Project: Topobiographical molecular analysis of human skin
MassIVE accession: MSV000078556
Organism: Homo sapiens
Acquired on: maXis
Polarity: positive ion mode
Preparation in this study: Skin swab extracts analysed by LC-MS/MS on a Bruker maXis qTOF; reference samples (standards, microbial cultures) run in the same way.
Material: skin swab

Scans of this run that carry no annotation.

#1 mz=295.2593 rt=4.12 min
107.0499 162
109.0981 128
119.0841 151
121.0991 177
125.0962 207
133.0988 249
136.1175 140
147.1204 147
151.1097 324
159.1182 166
161.1331 324
163.1115 381
171.1041 181
179.1438 238
189.1112 226
231.2070 317
260.2089 136
277.2159 999
278.2192 309
279.2100 173
293.1730 185
293.2153 166

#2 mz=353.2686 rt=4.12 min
108.0603 281
111.0443 247
125.0999 326
143.0629 236
147.0811 247
149.0965 236
177.0494 247
178.1383 247
185.0449 258
189.0857 247
211.0576 258
219.1019 236
224.1304 281
257.0848 258
286.1214 292
289.1088 258
295.0823 258
315.1986 258
317.2138 269
336.2625 281
337.1673 269
351.2088 999

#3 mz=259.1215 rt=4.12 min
88.0747 152
106.0371 257
106.0892 520
107.0911 146
125.0955 129
131.0007 129
133.1004 210
159.1106 169
163.0738 140
163.1434 152
164.0789 333
166.0615 146
176.1220 169
198.9745 123
199.1684 999
200.1749 245
209.1067 123
211.1038 152
215.0274 123
240.1361 129
257.1167 129
257.2379 134

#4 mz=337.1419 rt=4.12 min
135.0733 605
138.1430 552
153.1265 526
181.1227 526
194.1108 684
196.0880 578
209.1498 552
219.1019 605
238.9955 578
245.0778 736
249.1582 657
254.0051 605
257.0976 605
257.9941 578
258.0995 999
295.0275 578
300.0552 631
303.2285 894
319.1849 578
319.2177 762
321.2053 578
335.1798 920

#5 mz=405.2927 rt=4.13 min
105.0695 31
125.0937 85
155.1117 35
171.1023 96
172.1099 36
181.1201 32
189.1130 36
217.1434 214
227.1288 192
228.1324 52
230.1405 46
245.1384 394
247.1481 30
295.1974 36
367.2325 39
369.2278 228
370.2293 60
385.2248 41
385.2596 37
387.2371 999
388.2405 195
389.2392 40

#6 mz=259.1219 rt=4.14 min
105.0720 289
105.9502 316
127.0577 289
134.1069 289
135.1265 302
146.1086 289
159.1031 329
164.0785 447
165.0817 342
178.9982 342
183.1001 316
193.1591 276
197.0079 289
199.1721 999
200.1710 355
215.1412 302
217.0965 276
221.0663 276
223.0602 302
225.1562 289
227.1648 342
252.1359 355

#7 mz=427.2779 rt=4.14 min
119.0507 279
127.0734 247
131.0486 301
139.0957 236
143.1057 473
165.0766 258
167.0622 279
193.0756 236
197.1335 268
245.1076 290
281.0791 344
294.0041 268
295.1199 236
304.1675 290
310.1163 247
312.0790 247
321.2029 258
387.2116 333
395.2744 354
409.2411 279
425.2128 580
425.2507 999

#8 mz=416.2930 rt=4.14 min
149.0965 146
155.0875 141
163.1116 176
175.1120 351
177.1323 136
209.1230 231
241.1970 246
242.1991 176
259.2075 326
260.2106 176
277.2156 999
278.2176 206
279.2290 191
293.2052 181
295.2248 928
296.2344 442
304.7122 136
323.1299 136
340.1309 136
370.2417 141
399.2190 156
401.2513 141

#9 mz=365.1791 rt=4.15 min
107.0824 631
123.0438 684
125.0955 684
146.0725 578
162.0223 815
167.0699 631
167.1367 684
197.0944 631
211.0923 631
243.0991 999
247.1382 657
258.0995 578
268.1581 578
269.1618 736
323.0191 605
323.0763 578
327.1559 762
331.1923 578
345.2541 605
358.1733 999
363.1482 657
363.2177 710

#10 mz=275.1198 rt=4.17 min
105.0331 585
115.0527 561
119.0854 512
127.0375 609
129.0691 536
135.1242 609
139.0066 536
145.1057 999
157.1032 512
160.9920 512
172.0795 609
179.1002 536
180.0353 561
184.1643 585
201.1172 634
206.0646 512
219.1078 561
221.0781 561
222.0488 561
233.1201 658
254.1128 512
265.1323 536

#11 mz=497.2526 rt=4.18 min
105.0337 34
107.0890 34
117.0913 34
127.0779 37
134.0701 40
142.0801 38
180.0753 36
261.1096 999
262.1094 112
277.1483 34
309.1636 34
331.7424 41
337.1004 46
377.1605 44
383.1591 40
388.0061 38
437.1775 46
438.2706 44
443.3381 37
449.1002 36
461.3977 36
495.3069 37

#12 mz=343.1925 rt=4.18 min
105.0331 849
123.0448 63
141.0841 76
150.0642 63
151.1133 73
163.0746 999
173.0982 63
181.1200 68
192.0801 82
200.0726 68
221.1152 125
241.1025 65
249.1506 63
255.0296 63
258.1219 65
262.1526 68
267.1578 68
271.1639 68
281.1324 71
292.2272 87
325.2025 63
328.2463 73

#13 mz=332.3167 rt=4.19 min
105.0336 261
106.0423 57
144.0896 59
149.0595 999
150.0613 141
151.0571 52
165.1685 52
169.0080 49
182.0738 54
188.0046 64
201.1652 61
209.0636 59
219.0960 54
229.1498 54
251.0699 54
252.2211 52
259.1066 66
277.2125 54
296.2607 59
314.2692 313
315.2737 170
316.2811 90

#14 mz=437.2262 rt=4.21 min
99.0412 60
117.0669 85
130.0740 105
131.0873 67
133.1050 76
175.1089 136
211.0940 63
211.1270 96
235.1309 516
236.1368 172
293.1391 81
295.1509 67
299.2053 63
317.1364 275
318.1385 141
377.1568 999
378.1598 203
379.1574 110
385.1089 60
421.3596 85
435.2451 201
435.2652 177

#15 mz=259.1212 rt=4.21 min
101.0916 749
106.0351 944
118.0949 583
129.0150 583
149.1329 638
151.0768 610
154.0728 610
163.0750 555
163.1054 527
164.0781 999
165.0818 583
169.0546 583
184.0916 722
184.1536 722
186.0688 694
190.1261 555
199.1653 555
209.0436 610
214.0927 610
215.0173 555
223.1315 555
257.2667 638

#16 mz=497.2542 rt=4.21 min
114.0648 38
114.9903 38
129.0704 40
131.0856 59
133.0958 59
137.0609 36
149.0625 36
157.1043 41
259.0925 760
260.0977 137
261.1098 999
262.1129 163
263.1138 59
265.1648 41
341.1916 36
371.1460 36
387.1883 43
417.1462 46
427.2857 59
437.1843 65
443.3126 47
462.3594 43

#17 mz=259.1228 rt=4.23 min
106.0408 193
115.9410 177
116.0738 169
118.0960 201
123.0780 185
137.0589 234
163.0712 306
164.0796 999
171.0250 193
199.0139 169
199.1485 193
203.0874 209
206.9733 177
207.1707 193
208.0817 177
209.1516 201
213.0932 201
215.8125 193
236.1015 419
237.0418 185
245.0973 242
245.1405 201

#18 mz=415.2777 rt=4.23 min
99.1065 161
102.0635 155
111.0779 149
127.1138 143
171.1013 369
175.1110 273
189.1090 381
207.1707 143
227.1283 999
228.1317 327
233.0730 149
235.1356 226
259.0957 363
261.1104 577
265.0515 208
296.0952 261
359.2768 155
381.2246 196
384.1624 149
397.1573 149
397.2226 553
400.2484 143

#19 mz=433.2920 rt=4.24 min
91.0551 34
97.1025 49
107.0834 43
125.0962 72
171.1030 108
189.1130 62
227.1282 471
228.1319 46
245.1387 999
246.1412 200
247.1441 34
397.2216 210
398.2259 81
415.2322 557
416.2345 129
417.2350 34

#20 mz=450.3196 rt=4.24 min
97.1026 54
107.0850 74
109.0650 33
111.0758 38
125.0963 55
159.0806 35
183.1056 34
185.1587 37
189.1117 98
227.1277 608
228.1300 70
243.1383 34
245.1388 999
246.1372 49
275.1378 37
388.4569 37
397.2216 245
415.2344 619
416.2335 114
417.2435 70
423.7751 34
434.3174 34

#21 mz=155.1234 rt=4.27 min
89.9655 43
91.0507 55
95.0499 93
95.0819 61
98.0070 38
99.0465 102
100.0488 42
109.1009 999
110.0200 40
110.1036 126
113.0599 57
114.0625 35
116.9708 35
119.0815 55
119.9199 33
121.1033 33
132.0655 35
137.0953 452
138.0984 35
145.0650 36
150.9954 33
153.1234 55

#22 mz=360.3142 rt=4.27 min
100.1124 91
103.0600 62
105.0341 246
126.9859 62
135.0432 62
147.0834 65
157.0134 62
163.0748 999
164.0771 238
167.0364 65
167.0670 74
167.1521 74
175.0102 65
183.1323 65
185.1140 62
213.1132 62
227.1376 65
279.1589 76
307.1636 65
320.0208 65
323.1476 65
345.1505 85

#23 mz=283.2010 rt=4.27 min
107.0491 999
108.0522 56
133.0639 119
147.0788 105
189.1276 266
190.1311 56
265.1597 46

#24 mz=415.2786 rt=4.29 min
91.0532 102
97.1009 85
125.0967 265
143.1026 85
163.1434 117
165.0868 92
171.1027 761
189.1132 419
190.1168 88
227.1274 999
228.1298 229
229.1389 90
235.1375 138
245.1409 106
261.1083 142
263.1305 94
279.2332 690
297.2415 329
361.2737 163
397.2227 480
398.2243 113
413.3036 119

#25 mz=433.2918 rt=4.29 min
97.1012 35
107.0859 47
125.0965 84
171.1012 87
189.1127 38
227.1278 903
228.1307 143
245.1380 504
246.1415 83
397.2211 301
398.2260 92
415.2320 999
416.2354 239
417.2360 41

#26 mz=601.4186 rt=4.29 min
101.0636 85
105.0353 151
107.0496 424
117.0654 91
131.0827 76
147.0800 82
151.0376 130
175.1103 97
184.0834 82
189.1279 176
255.1757 76
261.1101 597
271.1906 85
278.1800 82
283.1689 881
284.1699 191
329.8585 88
365.1350 999
365.1909 97
366.1386 266
487.1886 79
585.3106 88

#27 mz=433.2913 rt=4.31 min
107.0858 39
125.0964 82
171.1019 98
189.1114 46
227.1276 996
228.1289 79
231.1207 36
245.1385 518
246.1403 89
261.1096 32
377.1567 41
397.2231 359
398.2242 54
415.2332 999
416.2331 242
417.2332 39
431.2502 46

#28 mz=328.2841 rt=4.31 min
99.0866 51
129.0782 46
130.1171 44
135.0803 42
141.0906 47
143.1057 44
147.1197 40
149.0569 115
151.1138 46
159.8011 40
167.1427 228
168.1453 44
185.1533 177
197.0107 47
241.0701 44
245.1014 44
267.1465 42
269.1064 44
269.1740 999
270.1789 221
275.1937 53
312.2634 46

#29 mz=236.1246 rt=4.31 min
105.0343 298
115.0735 59
117.0909 113
123.0404 47
123.1220 52
139.0981 54
155.1036 52
159.1709 50
163.0749 999
174.0779 52
195.0676 50
201.0835 50
207.0762 47
209.0406 90
215.0887 66
217.1668 50
221.1195 54
225.0333 57
225.0959 59
232.1179 59
234.0826 92
234.2309 50

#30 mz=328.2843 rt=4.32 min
117.0956 64
125.1011 66
139.1147 104
149.0596 135
153.0914 64
167.1406 239
171.0640 81
185.1521 275
223.1357 78
255.1055 66
258.0741 90
258.1667 71
261.1076 182
269.1751 999
270.1775 223
271.1881 69
272.1744 90
277.2183 95
291.1946 194
293.2156 71
294.1781 95
306.1508 71

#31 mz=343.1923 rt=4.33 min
95.0479 62
98.9779 67
99.0788 62
105.0340 575
106.0354 189
118.0636 57
125.0933 65
144.0993 57
155.0640 65
159.9721 70
163.0756 999
164.0787 150
181.0880 60
193.1177 96
195.1030 88
237.1062 80
238.1021 60
251.2056 60
258.1060 67
307.1917 101
310.2134 67
311.0946 62

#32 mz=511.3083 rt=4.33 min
122.0369 76
133.0285 94
183.0711 168
201.0822 205
219.0865 412
220.0954 76
237.1001 273
249.0768 100
259.1691 73
261.1066 134
270.1414 81
323.1122 81
327.1851 262
328.1859 92
345.1938 372
363.2050 999
364.2102 328
381.2114 87
385.1857 76
489.3095 134
507.3203 76
509.2420 115

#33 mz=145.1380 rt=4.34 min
97.1038 113
102.0153 137
103.0754 999
103.9542 113
104.0758 125
109.1016 351
110.1029 131
115.0746 321
117.0910 886
118.0679 149
118.0973 250
121.9644 125
125.0941 214

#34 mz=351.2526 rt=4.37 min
105.0028 466
117.0698 489
121.1008 666
139.1141 444
149.0917 511
157.1204 511
184.1590 555
195.0955 511
197.9803 577
205.0841 489
205.1211 444
207.1421 444
209.1615 666
247.0789 866
249.1081 933
258.1348 577
269.1064 533
276.7230 666
277.2226 466
299.1537 533
316.1526 489
349.1960 999

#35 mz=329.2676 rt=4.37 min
105.0311 208
109.0650 92
121.1018 126
125.0964 193
129.0679 101
130.0763 98
139.1112 184
149.0583 999
155.1050 116
157.1216 325
163.1105 116
165.1252 113
171.0978 123
173.1177 123
177.1255 153
193.0984 89
209.1586 86
211.1360 230
293.2111 689
294.2167 193
295.2197 135
311.2185 328

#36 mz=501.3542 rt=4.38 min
117.0677 67
143.0868 73
159.1133 69
183.1098 69
201.1287 75
209.1040 56
238.1052 54
261.1085 999
262.1132 184
263.1107 67
287.2358 56
305.2466 321
306.2452 92
323.2578 386
324.2588 65
463.3091 69
465.2478 61
469.2763 79
483.2836 110
484.2762 69
485.2733 73
498.2060 106

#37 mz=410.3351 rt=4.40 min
109.0641 492
117.0720 376
133.1027 637
139.1157 391
149.0941 376
199.0195 376
211.1299 594
223.1304 521
229.1439 391
239.1541 391
249.1426 840
249.1870 999
250.1908 420
277.2590 391
291.1204 463
309.1638 420
351.2141 984
352.2106 637
358.2675 449
377.2225 579
377.2650 405
385.1971 594

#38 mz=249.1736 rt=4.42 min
98.1036 177
135.0827 152
137.0935 134
142.1347 134
147.1221 122
159.1132 116
173.0956 177
176.0720 152
176.9727 128
177.0177 140
189.1788 140
200.0895 140
207.1736 134
211.1349 122
223.0940 122
230.1170 116
231.0936 122
232.0513 146
233.2127 128
247.0829 128
247.1298 999

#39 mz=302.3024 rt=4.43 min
95.0867 54
109.0991 40
123.1180 48
137.0579 45
149.1364 31
183.1731 92
207.1393 31
224.2348 44
236.2369 176
237.2396 40
248.2386 53
249.2217 34
254.2469 31
255.2522 38
264.2313 71
266.2477 999
267.2531 254
268.2526 37
283.1718 33
284.2604 110
285.2616 70

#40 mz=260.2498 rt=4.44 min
97.1019 133
105.0314 126
106.0404 139
106.0860 999
107.0891 259
125.0978 145
139.0696 164
149.1330 158
155.1458 158
177.0813 164
193.0018 177
193.0570 139
195.0317 145
199.1697 582
203.0705 164
204.1116 152
221.0399 133
225.1448 164
242.2090 228
250.1134 133
258.0934 139
258.1477 152

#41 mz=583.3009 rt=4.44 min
117.0763 428
119.0877 678
128.0639 928
129.0715 482
143.0838 981
169.0883 446
199.1501 464
201.0526 464
234.1489 535
261.1092 535
261.1495 553
267.1500 892
275.1841 446
291.8470 482
302.2666 767
337.1075 500
445.0356 464
505.1688 446
523.2176 839
531.3001 446
580.3329 482
581.3644 999

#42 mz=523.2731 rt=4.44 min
93.0677 272
95.0033 261
105.0334 272
105.0693 363
117.0687 454
169.0971 261
213.1560 261
214.9577 261
215.0247 409
239.1257 329
245.1296 261
261.1077 953
262.1133 465
341.0926 363
358.7194 352
374.1591 272
411.8802 261
444.2224 272
459.3634 284
488.2649 261
498.5014 272
521.3491 999

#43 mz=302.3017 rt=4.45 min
92.0558 30
95.0827 35
109.1011 44
110.0585 32
137.1367 32
160.0527 33
175.0894 40
183.1750 35
193.1731 30
198.0755 40
200.1994 44
211.0983 32
219.2110 33
236.2381 101
243.2593 33
250.2243 46
264.2406 40
265.1831 49
266.2482 999
267.2495 137
271.0573 33
284.2590 65

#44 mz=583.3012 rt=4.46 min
119.0855 627
127.0758 581
128.0617 883
129.0714 558
143.0806 674
147.0817 627
153.0898 534
160.9897 558
161.1259 534
168.1305 604
170.0229 558
200.1459 558
202.1281 558
261.1103 697
270.2003 581
345.8791 674
427.3065 558
478.5694 558
500.7279 558
523.2143 790
581.2772 627
581.3671 999

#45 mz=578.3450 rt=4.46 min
105.0701 110
109.1045 98
128.0621 118
201.1272 153
261.1114 460
261.1472 342
262.1157 236
279.1627 122
321.1647 177
335.1807 122
337.1063 999
338.1047 319
340.0800 157
365.1378 224
366.1315 228
381.1929 126
401.2131 142
441.2094 555
442.2079 153
501.2379 114
502.2150 134
559.3121 153

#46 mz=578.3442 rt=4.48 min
95.0481 128
125.0977 96
175.1156 118
201.1265 171
225.1705 107
261.1107 360
261.1487 168
262.1137 200
337.1043 999
338.1090 314
339.1075 114
365.1348 371
366.1386 207
367.2074 111
381.1895 218
382.2007 132
410.2232 103
441.2127 271
442.2191 118
560.3372 121
576.3275 114
578.3387 121

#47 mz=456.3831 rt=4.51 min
107.0836 605
119.0855 605
132.0931 605
133.1004 684
144.1065 684
185.1133 973
233.0792 631
253.1439 999
253.2169 684
293.2056 736
294.1474 657
305.2227 684
309.1778 684
310.1189 710
366.6667 657
388.2962 710
399.0721 657
403.2744 684
428.0834 631
439.2293 762
446.2274 631
453.2380 736

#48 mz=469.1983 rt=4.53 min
95.0866 263
115.9924 336
123.0845 252
181.1228 252
187.0817 242
217.1493 242
223.1405 242
227.0690 242
229.1288 242
233.0726 242
233.1533 252
243.0359 242
261.1108 999
262.1130 399
278.0972 263
319.1423 641
325.1273 284
348.2048 273
432.7733 242
453.3533 263
466.2640 336
467.2697 347

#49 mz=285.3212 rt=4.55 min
106.0832 37
113.0629 31
126.0960 31
129.0173 33
137.0656 40
141.0890 33
151.1061 34
167.0726 34
183.1063 37
207.1307 31
219.0903 48
240.2322 999
241.2358 195
243.2344 38
244.1065 33
268.1941 31
269.8670 31
278.1570 38
283.1617 31

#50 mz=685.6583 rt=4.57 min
91.0524 96
114.0563 86
119.0876 93
121.1008 83
149.0560 96
153.0675 90
157.0982 110
175.1103 90
181.0826 83
223.0661 100
240.2317 917
241.1028 86
241.2312 351
343.2952 999
344.2977 313
372.2306 131
436.1920 86
445.2505 114
462.1241 86
467.7615 90
537.5642 90
683.2908 127

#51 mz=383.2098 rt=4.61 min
107.0540 426
109.0255 481
112.9907 407
143.0808 685
165.1652 611
195.0992 537
201.0862 463
217.0876 444
221.1568 407
235.1293 426
251.1392 426
263.1321 444
269.2171 444
285.1401 407
286.2289 407
287.1783 444
323.1427 999
324.1456 518
359.0922 426
366.3037 555
381.1880 814
381.2433 444

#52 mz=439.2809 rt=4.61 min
97.0645 589
109.0998 615
127.1137 563
149.0818 666
150.0983 563
171.1132 563
197.1306 563
209.1038 589
230.1953 743
270.1574 589
278.7339 615
312.0648 589
329.6779 717
349.2293 615
355.0232 666
356.1254 589
399.8199 615
409.9008 666
419.2648 640
436.2687 999
437.1872 819
437.2521 666

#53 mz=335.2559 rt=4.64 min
105.0331 460
140.0141 225
149.0592 901
150.0638 999
151.0695 274
160.9897 264
171.1420 255
189.1651 235
193.1261 225
212.0960 245
229.1530 216
233.0883 264
239.0972 216
261.2137 255
267.0590 392
287.0809 274
315.1905 225
315.2151 333
316.2801 362
333.0694 284
333.1985 313
333.3208 333

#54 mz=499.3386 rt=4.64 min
99.0452 107
129.0760 126
147.0788 126
154.0746 131
205.1525 131
240.7818 112
261.1116 999
262.1144 285
267.2169 159
276.2404 112
285.2196 121
291.2291 112
303.2303 275
305.1985 121
314.6661 126
321.2401 173
379.6786 112
380.1708 126
445.2870 112
481.2671 219
482.2720 126
497.2564 112

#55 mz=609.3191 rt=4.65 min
102.0655 394
103.0521 363
123.0405 363
123.0799 394
186.0986 379
269.2465 515
281.1478 530
285.2210 363
292.8498 394
293.1738 379
295.2157 379
335.2278 363
337.1035 999
351.2463 454
367.2343 379
429.9119 394
537.2466 379
549.2303 500
572.3362 515
593.3361 424
607.2515 363
607.4159 469

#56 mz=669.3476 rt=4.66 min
91.0570 621
98.0661 532
118.0787 599
141.0709 599
169.1063 999
240.1804 577
269.1651 644
299.1777 577
321.1994 555
349.6866 666
353.1069 577
365.1329 955
369.1655 888
429.1867 599
429.9281 644
436.1962 577
474.5022 577
501.1858 555
539.1696 710
546.6186 688
567.3099 688
667.3594 688

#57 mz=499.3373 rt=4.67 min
95.0885 95
119.0898 98
123.0735 87
125.0977 87
187.1388 87
216.1221 102
248.1550 91
252.1707 91
261.1092 999
262.1106 148
275.0899 136
275.1245 106
284.1541 95
292.2409 110
303.2286 132
310.1118 87
321.2350 151
325.1703 87
335.2098 91
402.7115 117
457.3199 91
482.2424 125

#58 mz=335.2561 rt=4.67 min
106.0362 321
120.0899 271
123.0360 308
123.1176 321
137.1004 308
149.0582 420
150.0624 999
151.1103 259
163.0749 308
164.0106 259
183.0598 271
199.0727 284
233.2309 284
234.1062 271
252.9827 259
263.1451 259
277.1034 284
295.0243 296
297.1351 271
304.1710 395
312.7186 271
333.1958 444

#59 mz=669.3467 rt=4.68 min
131.0896 645
141.0728 999
153.0646 693
168.0918 451
169.0993 725
183.1128 596
222.0903 419
226.0904 467
245.0704 580
270.0400 419
337.1127 451
343.2392 435
354.0966 419
354.1980 580
365.1377 742
401.2010 419
452.3041 451
594.2357 435
609.2467 580
665.4239 548
667.2628 613
667.3021 548

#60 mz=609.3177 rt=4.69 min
74.9565 878
133.1004 696
144.0884 817
145.0292 787
180.1742 726
192.1464 878
194.1081 666
207.0906 696
230.1140 696
231.1406 696
247.1007 847
266.1986 696
277.2160 787
309.1498 787
369.2257 696
402.2051 847
460.8216 696
539.3406 696
589.3154 696
590.4276 726
607.3218 999
607.3664 908

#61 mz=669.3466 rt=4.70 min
117.0690 400
128.0602 584
129.0702 430
131.0819 630
141.0668 477
154.0777 599
155.0806 584
163.0800 477
169.0993 999
184.1249 446
212.0901 400
280.2632 522
281.2649 507
288.2946 538
298.2706 446
316.2860 999
349.7016 430
371.1613 477
414.0860 415
444.2556 430
609.2447 691
667.2575 477

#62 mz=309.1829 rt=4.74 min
107.0485 517
115.0538 365
119.0487 294
131.0474 256
133.0654 738
137.0595 469
147.0424 696
147.0798 357
161.0588 776
162.0667 953
163.0744 521
165.0701 248
178.0782 267
185.0961 565
215.1060 290
229.0855 404
235.0752 999
249.1267 757
255.0997 757
267.1011 669
277.1219 743
278.1251 359

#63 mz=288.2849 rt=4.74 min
106.0855 155
107.0871 102
116.9107 51
117.9038 48
129.0670 51
143.1130 60
155.1072 51
181.1068 53
184.0862 60
217.0791 51
217.0996 53
225.0960 58
227.2002 999
228.2064 120
229.2042 72
233.0641 51
235.1631 53
241.0278 60
250.1008 55
250.1448 58
268.2657 51
286.2935 60
